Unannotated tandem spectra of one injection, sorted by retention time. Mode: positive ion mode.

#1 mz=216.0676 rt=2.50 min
127.9780 67
156.0991 35
158.1460 3
171.1518 26
181.1866 9
184.1877 43
198.2296 100
199.1555 75

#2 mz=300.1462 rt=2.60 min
155.1183 4
184.0638 1
193.9460 1
198.1606 4
234.7370 1
260.8492 2
276.6930 1
300.1457 100

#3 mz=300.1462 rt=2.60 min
125.0285 3
165.1016 3
198.1584 27
199.1732 4
242.1350 5
256.1436 14
268.3044 17
269.2411 6
282.2417 23
283.2738 100

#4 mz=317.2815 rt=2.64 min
128.9544 4
234.9185 1
238.2181 1
256.2287 100
317.2816 29

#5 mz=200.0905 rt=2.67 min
75.1031 8
126.0858 15
165.1226 2
168.0376 18
171.1380 100
181.0984 3
182.2366 40

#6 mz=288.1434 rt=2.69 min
116.0767 31
155.0688 12
175.0358 8
182.0295 12
205.0223 18
226.1517 59
230.2057 14
244.2070 23
270.2975 100
271.2943 24

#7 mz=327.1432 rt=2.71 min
89.0926 25
133.1403 61
175.1297 22
177.1804 46
211.1943 11
251.1229 100
266.2910 55
267.1761 11
308.7259 31
310.2841 12

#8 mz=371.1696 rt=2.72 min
129.1156 75
147.0863 41
241.1957 42
259.2013 100
283.1954 23
289.1795 16
310.1347 28
326.2572 13
353.3155 43
355.1898 17

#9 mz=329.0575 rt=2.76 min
98.9844 40
104.9932 17
119.9950 10
174.9949 17
255.1224 18
268.1918 100
269.0717 13
270.8384 9
311.2070 23

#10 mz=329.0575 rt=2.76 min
181.1488 9
250.9928 23
252.9480 32
255.1898 44
268.2101 100
269.0855 9
284.6869 9
297.2476 12
310.3145 17
311.2850 82

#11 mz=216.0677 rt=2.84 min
85.1070 29
112.0851 7
123.1605 7
127.9511 100
154.1231 12
184.2083 2
199.1909 14

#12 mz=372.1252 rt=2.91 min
102.1102 78
242.2616 16
243.2427 15
259.1236 34
289.9117 14
302.2288 94
310.2550 15
353.3143 45
354.3141 100
355.1820 37

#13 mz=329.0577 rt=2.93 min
237.1479 7
247.1132 7
251.0921 14
252.9774 17
255.2745 12
268.2079 23
271.0997 7
287.3362 7
293.2645 7
311.2414 100

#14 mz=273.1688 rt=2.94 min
87.1094 11
107.0673 8
137.1389 8
157.0737 5
169.1774 9
203.1817 6
215.1020 5
219.2804 9
228.2570 22
255.2278 100

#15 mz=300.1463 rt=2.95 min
145.1856 17
164.0888 21
175.1629 23
178.0997 15
205.2376 17
225.1995 17
253.2404 29
254.1997 78
264.2895 26
282.2990 100

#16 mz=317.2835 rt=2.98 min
128.9542 3
234.9186 3
255.2165 1
256.2285 100
256.2683 2
271.2073 7
317.2814 45

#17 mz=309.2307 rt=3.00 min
59.0694 23
117.0004 100
135.1479 7
167.1779 5
175.0850 90
193.1722 22
233.1271 45
251.1760 39
264.0477 5
291.1947 36

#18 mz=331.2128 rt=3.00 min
90.8836 1
98.9843 3
104.9924 2
250.7321 1
270.2071 4
270.2428 2
292.0002 1
304.8250 1
324.7579 1
331.2113 100

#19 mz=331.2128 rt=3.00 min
164.1275 3
179.0849 4
200.1388 3
232.2012 9
253.0799 11
255.1964 7
268.3069 4
270.3073 16
295.2553 11
313.1880 100

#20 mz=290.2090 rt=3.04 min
133.8917 78
165.8757 89
167.0604 79
179.2000 100
188.1197 74
203.1929 79
225.0694 82

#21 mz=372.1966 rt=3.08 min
102.1278 100
128.9539 50
147.1392 51
197.1529 53
197.9608 52
215.9786 57
341.1235 66

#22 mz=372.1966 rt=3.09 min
129.1018 15
130.1677 18
208.1425 17
259.2336 15
270.9638 16
287.1205 14
312.6915 30
314.3752 53
354.3932 100
355.1814 34

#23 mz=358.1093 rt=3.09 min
109.9996 30
132.9917 33
154.1559 29
165.0107 29
197.9035 31
208.1016 30
296.2245 96
297.2292 100
316.9333 79
324.0388 45

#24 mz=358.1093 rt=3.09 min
88.1034 59
265.3114 7
266.1896 8
270.9775 14
296.2205 79
297.3275 20
316.9100 100
339.3610 15
340.3124 22
341.2458 16

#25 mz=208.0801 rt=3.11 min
91.9182 1
134.0500 1
208.0801 100

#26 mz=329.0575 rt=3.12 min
117.1460 5
175.0802 3
251.0550 8
253.0818 12
255.3087 5
268.2866 11
283.3495 2
293.3006 4
297.2154 2
311.2479 100

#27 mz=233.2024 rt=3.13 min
151.1790 100
176.0959 19
178.0697 6
189.1189 14
199.1223 6
217.0974 21

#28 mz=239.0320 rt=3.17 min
92.0061 13
94.0995 13
101.0432 12
133.0872 25
165.1848 22
167.8605 13
239.0322 100

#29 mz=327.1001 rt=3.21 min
133.0573 11
174.9954 15
233.2802 11
245.0736 52
249.2068 9
250.9717 100
267.2805 12
291.2908 12
308.2585 23
309.2882 57

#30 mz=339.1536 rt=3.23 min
87.9698 100
135.0377 19
247.2637 24
265.2813 79
278.2657 55
283.3257 16
303.3323 15
304.3660 24
321.2505 67
322.2514 19

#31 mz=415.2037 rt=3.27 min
119.0419 100
133.1068 9
227.1361 8
295.0558 11
333.2109 12
354.3079 18
357.1554 23
397.3160 12
398.2833 18
406.4417 14

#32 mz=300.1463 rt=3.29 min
112.1136 1
133.0656 4
149.0607 3
152.0187 3
161.0587 1
167.0599 1
194.0108 4
254.2130 17
255.2164 4
300.1464 100

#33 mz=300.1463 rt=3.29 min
112.1215 8
117.1220 8
145.1509 7
149.0588 5
152.0522 5
164.1234 21
238.2430 6
254.2860 100
282.2115 13
283.2952 19

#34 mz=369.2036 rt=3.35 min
235.1853 22
259.1635 17
287.0071 31
309.1475 100
310.3251 47
311.3067 44
318.2203 12
327.2090 26
333.3668 10
351.2580 35

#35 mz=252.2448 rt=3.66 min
71.0914 10
125.1030 34
163.1584 9
207.1707 100
208.1717 10
234.2572 34
235.2454 74

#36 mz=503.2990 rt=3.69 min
264.2921 21
265.3275 8
280.3150 6
316.8994 7
318.0789 6
421.0730 7
445.2308 7
485.5350 18
486.3362 100
494.6927 5

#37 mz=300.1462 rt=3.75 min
133.0661 1
195.8680 1
230.9018 1
233.8659 1
254.2124 13
255.2152 4
281.2622 1
300.1460 100

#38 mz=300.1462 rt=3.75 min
226.0775 6
236.2701 13
238.2305 20
240.1640 9
254.2373 100
255.2574 10
268.3066 10
281.2785 90
282.3232 60
283.2317 33

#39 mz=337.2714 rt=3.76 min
130.9815 19
235.2715 22
262.1937 17
277.2237 25
277.9619 21
292.3246 18
295.2479 20
301.3315 29
319.2977 100
320.3776 23

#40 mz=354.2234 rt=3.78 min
103.1336 23
118.1541 15
200.2063 100
272.2319 46
281.3435 14
282.1943 13
319.2968 44
321.2914 13
336.2419 21
337.3470 26

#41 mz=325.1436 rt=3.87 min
143.0092 69
165.1289 15
183.1858 8
205.0526 9
251.1478 17
264.3079 16
269.1324 14
279.1968 11
290.2459 15
307.2803 100

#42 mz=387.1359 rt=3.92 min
85.0707 9
119.0161 12
137.1010 11
219.1210 12
326.2736 71
327.4030 12
331.1165 14
355.3800 15
369.3212 100
378.3870 16

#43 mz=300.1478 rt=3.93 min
103.0430 1
121.0459 1
133.0657 1
134.9245 1
142.1737 1
164.0140 1
175.8738 1
206.9539 1
208.1891 1
300.1459 100

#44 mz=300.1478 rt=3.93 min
194.2142 12
203.1158 10
217.2067 20
242.2984 14
253.2408 51
254.2865 91
265.0902 11
281.2074 40
282.3317 87
283.3063 100

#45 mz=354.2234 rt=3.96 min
103.0026 6
200.0367 6
228.2067 2
271.9901 12
273.2185 28
291.2145 3
309.3360 2
319.2125 100
336.2809 15
337.1612 2

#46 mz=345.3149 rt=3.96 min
104.9929 1
266.2493 6
284.2599 100
345.3127 17

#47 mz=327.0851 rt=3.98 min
98.9847 5
116.0711 60
142.9391 2
144.9353 2
174.9930 2
194.0103 100
238.0347 2
282.2441 2
327.0820 18

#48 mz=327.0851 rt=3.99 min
116.0644 100
143.0662 2
175.1129 3
185.1711 1
194.0319 87
251.1405 15
267.0879 2
281.2981 2
308.3605 3
309.2682 9

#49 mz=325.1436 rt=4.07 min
142.9098 100
187.1969 55
202.2428 11
223.0454 9
224.8664 10
253.0948 13
282.3479 12
306.3102 15
307.2791 74
308.2002 31

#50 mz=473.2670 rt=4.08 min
169.1049 39
325.3471 53
348.1766 49
386.0824 35
411.7752 37
414.5089 63
415.2293 98
437.4958 35
455.5040 48
456.4722 100

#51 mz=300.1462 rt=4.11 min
105.0706 2
128.1206 1
133.0655 6
151.0770 2
238.2170 4
239.2212 6
254.2135 2
255.2164 2
268.2651 1
300.1459 100

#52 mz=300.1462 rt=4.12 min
99.1289 4
132.9724 3
236.2674 2
238.1914 100
239.2113 24
255.2133 3
268.3018 5
281.2155 44
282.2608 24
283.2499 7

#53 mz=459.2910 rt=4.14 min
239.0984 19
240.9608 6
295.1769 52
386.7786 3
398.2899 3
399.2959 8
401.1311 100
423.3234 3
442.2680 56
450.4055 3

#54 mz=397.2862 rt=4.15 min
117.1275 100
164.9626 5
271.2890 70
292.2328 5
309.2733 4
315.2767 4
339.1014 25
341.1818 7
361.2327 9
379.3367 21

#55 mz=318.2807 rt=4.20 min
127.0744 4
136.0853 17
183.1351 100
226.2317 5
240.1456 3
272.3061 4
273.0882 3
282.1372 2
291.1772 3
300.1730 4

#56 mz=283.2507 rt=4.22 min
92.9930 5
95.9392 5
116.0711 100
130.0357 5
146.9236 5
194.0102 21
215.9845 5
258.9644 5
279.1919 6
283.2472 68

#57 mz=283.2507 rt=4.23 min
111.1331 17
177.1483 100
181.1898 28
194.0833 90
197.2232 18
209.2464 17
211.1885 34
223.1293 43
225.2341 29
247.3128 42

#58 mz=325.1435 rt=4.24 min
95.1230 12
97.0929 12
142.8747 100
251.2194 11
264.2850 19
280.0652 12
282.1976 21
293.3006 12
296.9093 26
307.2433 18

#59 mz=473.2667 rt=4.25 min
240.8734 6
327.3202 14
357.2568 20
386.2547 8
387.3854 7
392.3042 9
415.2331 49
441.3040 14
455.3635 24
456.2950 100

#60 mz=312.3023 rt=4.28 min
131.0233 31
149.0612 93
150.0645 100
154.0566 30
268.2352 30
304.1725 30

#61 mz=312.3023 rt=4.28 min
149.0977 44
150.0157 94
180.0839 12
182.2318 15
225.2581 17
239.2806 12
250.2439 16
293.1616 23
294.2876 100
295.3369 65

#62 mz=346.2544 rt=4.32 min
118.0369 5
119.0782 15
200.1531 40
264.1488 22
267.3052 3
284.2272 100
285.2416 25
286.1922 4
327.3167 49
328.3391 14

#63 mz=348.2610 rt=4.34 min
200.1441 2
201.1479 3
265.1792 3
348.2614 100

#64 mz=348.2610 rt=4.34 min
118.1584 17
119.1216 9
200.1858 57
201.1390 100
240.2674 10
256.3150 57
264.2120 23
265.1445 53
266.2538 10
330.3763 8

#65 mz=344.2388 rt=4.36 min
240.2111 20
241.1812 20
262.2090 6
264.2653 4
282.2321 100
283.1970 71
285.2128 4
325.2647 10
326.2155 9
327.2025 18

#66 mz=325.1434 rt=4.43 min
142.9829 84
167.0217 14
211.1723 14
251.1261 18
264.2712 100
280.0907 26
281.1731 17
282.2043 39
307.2400 91
308.3526 22

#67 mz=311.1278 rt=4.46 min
142.9392 20
149.0604 100
311.1278 35

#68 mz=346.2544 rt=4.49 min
172.1078 5
226.1392 5
247.1893 5
254.2657 22
264.2540 100
285.3173 16
286.2565 6
305.1305 13
328.2856 14
329.2758 9

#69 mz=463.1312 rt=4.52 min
295.1615 12
341.1649 20
381.1429 20
403.1674 14
405.2570 17
418.3566 13
444.4564 21
445.4406 100
446.2485 84
453.9583 13

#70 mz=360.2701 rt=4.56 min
118.1082 11
200.0934 100
213.2630 6
278.1689 5
279.0929 4
302.1509 11
319.1392 19
325.1540 5
342.2840 17
343.2177 6

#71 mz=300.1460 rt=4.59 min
90.0556 2
133.0660 2
202.8044 1
218.0900 1
238.2175 6
239.2237 8
239.2491 15
258.0931 1
282.2454 1
300.1462 100

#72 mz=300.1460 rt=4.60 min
90.0468 4
140.1162 2
225.2176 2
226.2617 1
238.2335 85
239.2588 100
254.2805 4
281.1971 3
282.2279 21
283.3086 4

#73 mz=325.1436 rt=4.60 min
137.0020 1
142.9392 59
183.8059 1
231.0105 1
264.2334 59
282.2423 2
325.1433 100

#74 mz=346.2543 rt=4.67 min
119.1545 26
147.1291 11
227.2599 9
241.0779 22
242.2787 17
264.2867 14
285.2770 23
314.3681 8
327.3181 28
328.2624 100

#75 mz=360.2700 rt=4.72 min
118.1044 5
135.1242 4
200.1815 100
201.0149 5
214.2415 30
278.2734 15
300.1259 3
319.2341 16
324.3846 3
342.3284 7

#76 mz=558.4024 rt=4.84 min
295.6743 20
300.9532 13
339.0060 16
457.3224 56
483.9685 22
496.9280 12
498.4663 41
522.4293 21
540.2935 18
541.4421 100

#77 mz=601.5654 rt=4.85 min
240.1740 6
301.2393 100
375.0724 5
386.8684 5
406.3195 4
517.2640 5
519.3040 5
557.1691 5
583.5378 16
584.4866 33

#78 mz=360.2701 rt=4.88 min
118.0717 15
135.1070 20
165.1932 14
200.1423 91
200.9014 8
278.2259 100
278.8390 4
311.2844 15
319.1425 21
342.3731 4

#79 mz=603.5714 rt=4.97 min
241.2760 13
265.3068 11
301.3159 62
302.2840 100
303.2545 79
323.3213 20
421.3449 8
521.2233 23
524.5089 7
585.6233 9

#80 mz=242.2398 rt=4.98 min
58.0726 6
67.0874 5
87.0949 3
96.0886 15
110.1019 8
129.1273 5
166.1608 3
183.1993 18
184.2257 100
184.9852 2

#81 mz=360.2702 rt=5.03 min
118.1280 5
201.2314 6
214.2324 8
221.1763 4
278.2447 16
286.2716 5
311.2422 100
311.8573 6
319.2257 36
342.2321 11

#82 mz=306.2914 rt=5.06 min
125.0547 88
207.1502 29
222.2578 39
231.2807 40
242.2151 43
247.2099 23
250.2553 25
261.1508 49
270.2249 54
288.2862 100

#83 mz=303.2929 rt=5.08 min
240.2651 19
241.2376 100
242.2209 27

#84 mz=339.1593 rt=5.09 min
95.0862 1
109.1016 1
142.9393 48
201.1183 1
221.2644 1
265.2545 1
304.7258 1
319.1604 1
336.6588 1
339.1594 100

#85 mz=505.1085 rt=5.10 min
247.9988 12
259.0893 15
266.3263 12
445.4450 35
447.3276 12
461.2505 14
469.4517 20
486.5897 57
487.4163 100
488.3769 32

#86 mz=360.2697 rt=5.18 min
200.2279 87
214.2234 16
247.2408 12
278.2474 67
310.9855 58
319.1748 100
332.7651 13
337.0530 19
342.3051 68
343.3102 10

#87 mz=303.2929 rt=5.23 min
240.2768 25
241.2796 100
242.2646 91

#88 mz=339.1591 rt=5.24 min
95.0859 1
135.1169 1
142.9392 100
302.2845 3
303.2884 1
339.1591 99

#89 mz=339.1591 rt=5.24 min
135.1407 8
142.9332 100
149.1890 3
177.0913 4
265.3024 30
278.2122 9
279.2333 4
302.3722 37
321.3143 33
322.3169 6

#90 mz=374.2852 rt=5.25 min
91.0546 1
110.8768 1
148.8376 1
171.0796 1
200.1445 1
214.1600 3
282.2812 1
292.2086 1
313.2879 1
374.2854 100

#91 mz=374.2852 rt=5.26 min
135.0497 8
214.2558 38
283.3009 9
292.3111 17
331.1278 8
333.2788 100
351.2810 19
356.3608 54
357.3780 9
365.3507 8

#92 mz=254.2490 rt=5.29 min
81.0228 7
112.0225 32
114.1232 13
125.1549 14
149.9807 27
167.2109 15
198.1113 15
211.1631 19
219.2632 30
237.2599 100

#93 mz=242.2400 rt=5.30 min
184.1781 2
224.1654 3
242.2395 100

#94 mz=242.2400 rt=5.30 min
60.0464 11
170.1057 6
182.1363 11
201.0212 26
214.1375 28
224.2008 69
225.2599 100

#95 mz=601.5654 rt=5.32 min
254.1364 6
300.6992 7
301.3653 100
339.3962 7
481.1581 8
507.7554 10
519.2654 11
546.8906 6
583.4471 23
584.4586 73

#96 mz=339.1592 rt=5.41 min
84.0995 8
135.1221 7
142.8775 100
177.2133 5
251.1888 6
265.3049 45
277.2856 5
278.3333 12
302.2752 96
321.3140 40

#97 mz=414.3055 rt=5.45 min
218.9658 6
271.2364 3
295.2792 11
327.2312 14
338.3368 7
340.3836 4
341.4016 3
354.4051 6
396.4481 34
397.3351 100

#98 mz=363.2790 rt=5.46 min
133.0867 6
195.1244 2
266.2492 100
301.2056 2
302.2260 54
327.3025 7
363.2792 17

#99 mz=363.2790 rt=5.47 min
133.1636 5
177.1314 3
195.1463 18
247.2088 2
266.2909 26
302.2896 100
319.2848 1
326.3376 2
327.3400 32
345.2045 2

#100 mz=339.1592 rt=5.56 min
109.1019 1
142.9393 91
278.2484 1
302.2871 3
303.2889 1
339.1581 100

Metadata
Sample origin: Homo sapiens
Acquired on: LTQ Orbitrap Velos
Strain: HEK293T
Time: 48 h
Material: cells
Project: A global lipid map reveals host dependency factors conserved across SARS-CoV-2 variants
